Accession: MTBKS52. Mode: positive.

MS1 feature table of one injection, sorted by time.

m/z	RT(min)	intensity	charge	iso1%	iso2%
158.962	15.09	1.5e1	-	-	-
137.968	15.09	1.3e1	-	-	-
633.617	15.09	1.3e1	-	-	-
449.270	15.09	1.2e1	-	-	-
548.519	15.10	3.6e1	-	-	-
538.527	15.10	3.4e1	-	-	-
286.903	15.10	2.8e1	-	-	-
606.583	15.10	2.1e1	-	-	-
447.251	15.10	2.0e1	-	-	-
735.462	15.10	1.6e1	-	-	-
676.660	15.10	1.5e1	-	-	-
483.464	15.10	1.3e1	-	-	-
927.227	15.10	1.3e1	-	-	-
109.519	15.10	7.1e0	-	-	-
506.471	15.11	2.6e1	-	-	-
562.537	15.11	2.5e1	-	-	-
494.812	15.11	2.1e1	-	-	-
607.578	15.11	1.7e1	-	-	-
642.581	15.12	1.8e1	-	-	-
113.519	15.12	1.6e1	-	-	-
302.893	15.12	8.1e0	-	-	-
507.268	15.13	3.8e1	-	-	-
604.579	15.13	2.9e1	-	-	-
662.649	15.13	2.8e1	-	-	-
100.956	15.13	2.6e1	-	-	-
146.986	15.13	2.6e1	-	-	-
658.613	15.13	1.7e1	-	-	-
610.637	15.13	1.7e1	-	-	-
154.969	15.13	1.2e1	-	-	-
496.485	15.14	2.7e1	-	-	-
534.496	15.14	2.6e1	-	-	-
537.497	15.14	1.2e1	-	-	-
207.015	15.14	1.2e1	-	-	-
594.597	15.15	3.1e1	-	-	-
114.016	15.15	2.8e1	-	-	-
636.644	15.15	2.7e1	-	-	-
256.909	15.15	2.4e1	-	-	-
113.969	15.15	1.7e1	-	-	-
554.453	15.15	1.5e1	-	-	-
350.328	15.15	9.3e0	-	-	-
705.610	15.15	7.3e0	-	-	-
592.579	15.15	3.4e1	-	-	-
608.602	15.15	3.2e1	-	-	-
508.479	15.15	3.2e1	-	-	-
580.574	15.15	3.1e1	-	-	-
103.956	15.15	1.9e1	-	-	-
182.192	15.15	1.9e1	-	-	-
518.480	15.15	1.8e1	-	-	-
530.466	15.15	1.3e1	-	-	-
453.782	15.16	3.9e1	-	-	-
574.530	15.16	2.2e1	-	-	-
678.689	15.16	1.7e1	-	-	-
566.556	15.17	3.4e1	-	-	-
554.548	15.17	2.9e1	-	-	-
117.961	15.17	2.6e1	-	-	-
494.481	15.17	2.3e1	-	-	-
438.369	15.17	1.5e1	-	-	-
538.535	15.18	3.6e1	-	-	-
595.605	15.18	1.2e1	-	-	-
504.445	15.18	1.2e1	-	-	-
604.573	15.19	3.0e1	-	-	-
338.348	15.19	2.5e1	-	-	-
482.474	15.19	2.3e1	-	-	-
647.637	15.19	1.4e1	-	-	-
702.690	15.19	1.4e1	-	-	-
519.448	15.19	9.1e0	-	-	-
146.981	15.20	2.4e1	-	-	-
586.530	15.20	1.9e1	-	-	-
185.994	15.20	1.2e1	-	-	-
247.875	15.20	9.1e0	-	-	-
536.513	15.20	4.7e1	-	-	-
646.611	15.20	2.7e1	-	-	-
523.496	15.20	1.8e1	-	-	-
549.511	15.20	1.8e1	-	-	-
165.992	15.21	4.7e1	-	-	-
564.544	15.21	3.2e1	-	-	-
100.959	15.21	2.6e1	-	-	-
336.316	15.21	1.8e1	-	-	-
101.010	15.22	3.9e1	-	-	-
578.555	15.22	3.5e1	-	-	-
552.548	15.22	3.4e1	-	-	-
117.964	15.22	3.0e1	-	-	-
581.578	15.22	2.5e1	-	-	-
113.969	15.22	2.3e1	-	-	-
413.317	15.22	1.2e1	-	-	-
245.879	15.23	5.2e1	-	-	-
540.542	15.23	3.4e1	-	-	-
636.638	15.23	3.3e1	-	-	-
538.522	15.23	3.2e1	1	45	-
494.807	15.23	2.6e1	-	-	-
547.499	15.23	1.5e1	-	-	-
672.627	15.23	1.3e1	-	-	-
645.599	15.23	1.2e1	-	-	-
511.402	15.23	9.1e0	-	-	-
109.516	15.23	9.1e0	-	-	-
568.575	15.24	3.2e1	-	-	-
630.581	15.24	2.3e1	-	-	-
182.188	15.24	1.7e1	-	-	-
470.460	15.24	1.5e1	-	-	-
101.966	15.24	1.4e1	-	-	-
687.648	15.24	1.2e1	-	-	-
534.501	15.25	2.8e1	-	-	-
674.659	15.25	2.7e1	-	-	-
563.527	15.25	2.5e1	-	-	-
602.563	15.25	2.4e1	-	-	-
369.302	15.25	1.5e1	-	-	-
558.493	15.25	1.4e1	-	-	-
224.990	15.25	1.3e1	-	-	-
744.724	15.25	8.1e0	-	-	-
223.990	15.26	5.0e1	-	-	-
532.485	15.26	2.7e1	-	-	-
156.993	15.26	2.3e1	-	-	-
125.968	15.26	1.3e1	-	-	-
522.495	15.26	4.6e1	-	-	-
552.538	15.26	3.7e1	-	-	-
647.622	15.26	1.7e1	-	-	-
673.622	15.26	1.1e1	-	-	-
746.552	15.26	1.0e1	-	-	-
499.499	15.26	9.1e0	-	-	-
618.590	15.27	2.9e1	-	-	-
512.514	15.27	2.6e1	-	-	-
350.326	15.27	7.1e0	-	-	-
591.260	15.28	4.6e1	-	-	-
594.599	15.28	3.8e1	-	-	-
616.572	15.28	3.1e1	-	-	-
520.484	15.28	2.6e1	-	-	-
664.652	15.28	2.0e1	-	-	-
575.548	15.28	1.5e1	-	-	-
716.171	15.28	1.0e1	-	-	-
338.340	15.29	3.2e1	-	-	-
654.594	15.29	1.3e1	-	-	-
454.435	15.29	1.2e1	-	-	-
201.979	15.29	1.1e1	-	-	-
667.564	15.29	9.1e0	-	-	-
636.628	15.30	3.4e1	-	-	-
138.981	15.30	3.0e1	-	-	-
674.649	15.30	2.3e1	-	-	-
480.434	15.30	1.7e1	-	-	-
656.622	15.30	1.3e1	-	-	-
105.953	15.30	8.2e0	-	-	-
562.525	15.31	3.4e1	-	-	-
146.983	15.31	3.3e1	-	-	-
506.460	15.31	2.7e1	-	-	-
167.990	15.31	2.3e1	-	-	-
284.911	15.31	4.4e1	-	-	-
589.247	15.31	4.1e1	-	-	-
453.787	15.31	3.1e1	-	-	-
256.911	15.31	2.6e1	-	-	-
494.817	15.31	2.6e1	-	-	-
110.019	15.31	2.2e1	-	-	-
167.986	15.31	1.9e1	-	-	-
511.495	15.31	1.8e1	-	-	-
549.519	15.31	1.7e1	-	-	-
158.965	15.31	1.5e1	-	-	-
649.640	15.31	1.4e1	-	-	-
613.537	15.31	1.2e1	-	-	-
483.455	15.31	1.0e1	-	-	-
609.600	15.32	2.6e1	-	-	-
539.526	15.32	2.1e1	-	-	-
590.238	15.32	1.6e1	-	-	-
606.590	15.33	4.0e1	-	-	-
496.479	15.33	2.6e1	-	-	-
633.610	15.33	2.0e1	-	-	-
102.128	15.33	1.3e1	-	-	-
112.113	15.33	8.9e0	-	-	-
145.955	15.34	5.1e1	-	-	-
644.604	15.34	2.8e1	-	-	-
663.654	15.34	1.6e1	-	-	-
604.578	15.35	3.9e1	-	-	-
574.524	15.35	3.4e1	-	-	-
588.544	15.35	2.5e1	-	-	-
313.906	15.35	2.2e1	-	-	-
570.477	15.35	1.8e1	-	-	-
453.781	15.36	3.4e1	-	-	-
507.259	15.36	3.4e1	-	-	-
494.453	15.36	2.6e1	-	-	-
100.963	15.36	2.3e1	-	-	-
673.635	15.36	1.1e1	-	-	-
482.461	15.37	3.1e1	-	-	-
156.993	15.37	1.7e1	-	-	-
690.673	15.37	1.6e1	-	-	-
522.492	15.37	4.2e1	-	-	-
578.555	15.37	4.0e1	-	-	-
586.517	15.37	1.9e1	-	-	-
481.310	15.37	1.8e1	-	-	-
519.475	15.37	1.2e1	-	-	-
111.694	15.37	7.1e0	-	-	-
524.516	15.38	4.9e1	-	-	-
540.536	15.38	3.9e1	-	-	-
632.612	15.38	3.3e1	-	-	-
441.322	15.38	2.2e1	-	-	-
525.502	15.38	1.9e1	-	-	-
514.528	15.38	1.5e1	-	-	-
659.605	15.38	1.5e1	-	-	-
478.443	15.38	1.1e1	-	-	-
535.463	15.38	9.6e0	-	-	-
338.336	15.39	3.4e1	-	-	-
662.650	15.39	2.7e1	-	-	-
715.196	15.39	2.7e1	-	-	-
593.571	15.39	2.5e1	-	-	-
630.597	15.39	2.3e1	-	-	-
688.673	15.39	1.8e1	-	-	-
661.633	15.39	1.3e1	-	-	-
109.518	15.39	9.1e0	-	-	-
552.541	15.40	4.3e1	-	-	-
634.615	15.40	3.5e1	-	-	-
117.963	15.40	2.2e1	-	-	-
562.519	15.41	3.7e1	-	-	-
496.477	15.41	2.9e1	-	-	-
558.498	15.41	2.0e1	-	-	-
102.505	15.41	1.1e1	-	-	-
548.511	15.42	3.9e1	-	-	-
602.545	15.42	2.8e1	-	-	-
112.091	15.42	1.4e1	-	-	-
302.893	15.42	1.3e1	-	-	-
652.668	15.42	2.4e1	1	50	-
603.575	15.42	1.6e1	-	-	-
511.504	15.42	1.4e1	-	-	-
686.655	15.42	1.2e1	-	-	-
928.256	15.42	1.2e1	-	-	-
592.581	15.43	4.2e1	-	-	-
103.958	15.43	2.4e1	-	-	-
124.962	15.43	1.6e1	-	-	-
102.130	15.43	1.2e1	-	-	-
113.518	15.43	1.2e1	-	-	-
111.278	15.43	7.1e0	-	-	-
101.506	15.44	2.9e1	-	-	-
616.568	15.44	2.8e1	-	-	-
137.968	15.44	1.3e1	-	-	-
147.954	15.44	8.1e0	-	-	-
510.504	15.45	4.6e1	-	-	-
650.648	15.45	3.8e1	-	-	-
648.640	15.45	3.4e1	-	-	-
670.629	15.45	1.8e1	-	-	-
659.624	15.45	1.5e1	-	-	-
450.397	15.45	1.3e1	-	-	-
663.469	15.45	1.1e1	-	-	-
274.901	15.45	9.1e0	-	-	-
656.601	15.46	2.7e1	-	-	-
499.500	15.46	1.3e1	-	-	-
689.663	15.46	1.1e1	-	-	-
142.991	15.47	4.3e1	-	-	-
114.016	15.47	3.2e1	-	-	-
652.653	15.47	2.8e1	-	-	-
664.662	15.47	2.7e1	-	-	-
662.644	15.47	2.3e1	-	-	-
644.605	15.47	2.0e1	-	-	-
494.808	15.47	2.0e1	-	-	-
575.536	15.47	1.6e1	-	-	-
167.986	15.47	1.3e1	-	-	-
217.111	15.47	8.1e0	-	-	-
548.505	15.47	4.3e1	-	-	-
618.583	15.47	3.7e1	-	-	-
638.638	15.47	3.5e1	-	-	-
313.263	15.47	3.4e1	-	-	-
146.982	15.47	3.1e1	-	-	-
537.507	15.47	2.4e1	-	-	-
182.192	15.47	2.3e1	-	-	-
341.900	15.47	1.2e1	-	-	-
186.981	15.48	4.6e1	-	-	-
546.493	15.48	3.4e1	-	-	-
678.674	15.48	2.7e1	-	-	-
579.563	15.48	2.5e1	-	-	-
623.612	15.48	2.5e1	-	-	-
445.318	15.48	1.3e1	-	-	-
481.305	15.48	1.2e1	-	-	-
145.957	15.49	3.8e1	-	-	-
223.990	15.49	3.3e1	-	-	-
507.272	15.49	3.3e1	-	-	-
586.531	15.49	2.6e1	-	-	-
628.580	15.49	2.4e1	-	-	-
103.956	15.49	1.9e1	-	-	-
669.607	15.49	8.1e0	-	-	-
580.572	15.50	4.5e1	-	-	-
594.577	15.50	4.4e1	-	-	-
636.645	15.50	4.1e1	-	-	-
672.624	15.50	2.8e1	-	-	-
581.577	15.50	2.8e1	-	-	-
569.578	15.50	2.2e1	-	-	-
339.350	15.50	1.1e1	-	-	-
247.872	15.50	8.1e0	-	-	-
536.508	15.51	4.7e1	-	-	-
660.644	15.51	2.8e1	-	-	-
480.454	15.51	2.4e1	-	-	-
336.311	15.51	1.1e1	-	-	-
560.519	15.52	2.7e1	-	-	-
380.330	15.52	1.3e1	-	-	-
680.719	15.52	1.1e1	-	-	-
540.546	15.53	4.5e1	-	-	-
646.627	15.53	4.2e1	-	-	-
522.499	15.53	4.9e1	-	-	-
548.520	15.53	4.5e1	-	-	-
634.616	15.53	3.9e1	-	-	-
510.497	15.53	3.9e1	1	43	-
494.463	15.53	2.8e1	-	-	-
575.533	15.53	2.1e1	-	-	-
555.571	15.53	2.1e1	-	-	-
606.588	15.54	4.5e1	-	-	-
608.608	15.54	4.1e1	-	-	-
635.608	15.54	2.1e1	-	-	-
547.504	15.54	1.6e1	-	-	-
657.601	15.54	1.3e1	-	-	-
113.967	15.54	1.1e1	-	-	-
284.906	15.55	3.8e1	-	-	-
534.499	15.55	3.6e1	-	-	-
664.651	15.55	3.1e1	-	-	-
456.454	15.55	2.2e1	-	-	-
612.539	15.55	2.1e1	-	-	-
518.472	15.55	2.0e1	-	-	-
557.569	15.55	1.3e1	-	-	-
512.518	15.56	3.1e1	1	43	-
507.275	15.56	2.5e1	-	-	-
678.657	15.56	2.1e1	-	-	-
114.014	15.56	1.9e1	-	-	-
715.177	15.56	1.7e1	-	-	-
112.109	15.56	8.3e0	-	-	-
450.383	15.56	8.1e0	-	-	-
145.959	15.57	4.1e1	-	-	-
512.394	15.57	1.3e1	-	-	-
182.962	15.58	5.2e1	-	-	-
578.560	15.58	5.0e1	-	-	-
115.964	15.58	4.1e1	-	-	-
638.653	15.58	2.9e1	-	-	-
577.550	15.58	2.7e1	-	-	-
138.976	15.58	2.5e1	-	-	-
927.238	15.58	2.3e1	1	65	-
653.646	15.58	1.8e1	-	-	-
732.733	15.58	1.4e1	-	-	-
102.507	15.58	9.1e0	-	-	-
594.587	15.58	5.2e1	-	-	-
646.614	15.58	3.3e1	-	-	-
565.558	15.58	2.9e1	-	-	-
607.585	15.58	2.9e1	-	-	-
629.568	15.58	1.4e1	-	-	-
156.991	15.58	1.3e1	-	-	-
487.386	15.58	1.1e1	-	-	-
634.628	15.59	4.7e1	-	-	-
702.679	15.59	2.2e1	-	-	-
519.455	15.59	1.3e1	-	-	-
207.018	15.59	1.1e1	-	-	-
687.652	15.59	1.1e1	-	-	-
536.516	15.60	5.6e1	-	-	-
596.600	15.60	4.3e1	-	-	-
622.615	15.60	4.2e1	-	-	-
664.666	15.60	3.3e1	-	-	-
676.660	15.60	3.2e1	-	-	-
587.521	15.60	2.1e1	-	-	-
645.606	15.60	1.8e1	-	-	-
544.472	15.60	1.5e1	-	-	-
286.912	15.60	1.5e1	-	-	-
703.669	15.60	1.5e1	-	-	-
524.506	15.61	4.9e1	-	-	-
548.504	15.61	4.2e1	-	-	-
284.912	15.61	3.4e1	-	-	-
165.993	15.61	3.2e1	-	-	-
453.792	15.61	2.6e1	-	-	-
642.577	15.61	2.5e1	-	-	-
593.260	15.61	1.6e1	-	-	-
538.521	15.62	5.5e1	1	48	-
666.679	15.62	2.6e1	-	-	-
100.961	15.62	2.1e1	-	-	-
612.638	15.62	2.1e1	-	-	-
618.588	15.63	4.9e1	-	-	-
648.628	15.63	4.6e1	1	47	-
100.009	15.63	3.7e1	-	-	-
145.955	15.63	3.7e1	-	-	-
632.597	15.63	3.6e1	-	-	-
630.591	15.63	3.4e1	-	-	-
570.580	15.63	2.1e1	-	-	-
679.669	15.63	1.6e1	-	-	-
105.956	15.63	1.0e1	-	-	-
590.561	15.64	4.7e1	-	-	-
582.590	15.64	4.6e1	-	-	-
662.652	15.64	3.6e1	-	-	-
553.554	15.64	3.2e1	-	-	-
512.520	15.64	2.9e1	-	-	-
593.571	15.64	2.9e1	-	-	-
380.333	15.64	1.5e1	-	-	-
167.987	15.64	1.3e1	-	-	-
657.617	15.64	1.3e1	-	-	-
201.980	15.64	1.3e1	-	-	-
576.536	15.64	5.0e1	-	-	-
606.592	15.64	4.5e1	-	-	-
604.582	15.64	4.3e1	-	-	-
616.564	15.64	3.8e1	-	-	-
624.622	15.64	3.7e1	-	-	-
546.500	15.64	2.9e1	-	-	-
429.397	15.64	2.6e1	-	-	-
570.461	15.64	1.7e1	-	-	-
597.627	15.64	1.3e1	-	-	-
513.502	15.64	1.2e1	-	-	-
217.104	15.64	1.0e1	-	-	-
525.509	15.65	2.5e1	-	-	-
599.416	15.65	2.2e1	-	-	-
479.417	15.65	1.0e1	-	-	-
562.530	15.66	5.0e1	-	-	-
553.541	15.66	3.6e1	-	-	-
115.967	15.66	3.0e1	-	-	-
619.586	15.66	3.0e1	-	-	-
615.545	15.66	2.7e1	-	-	-
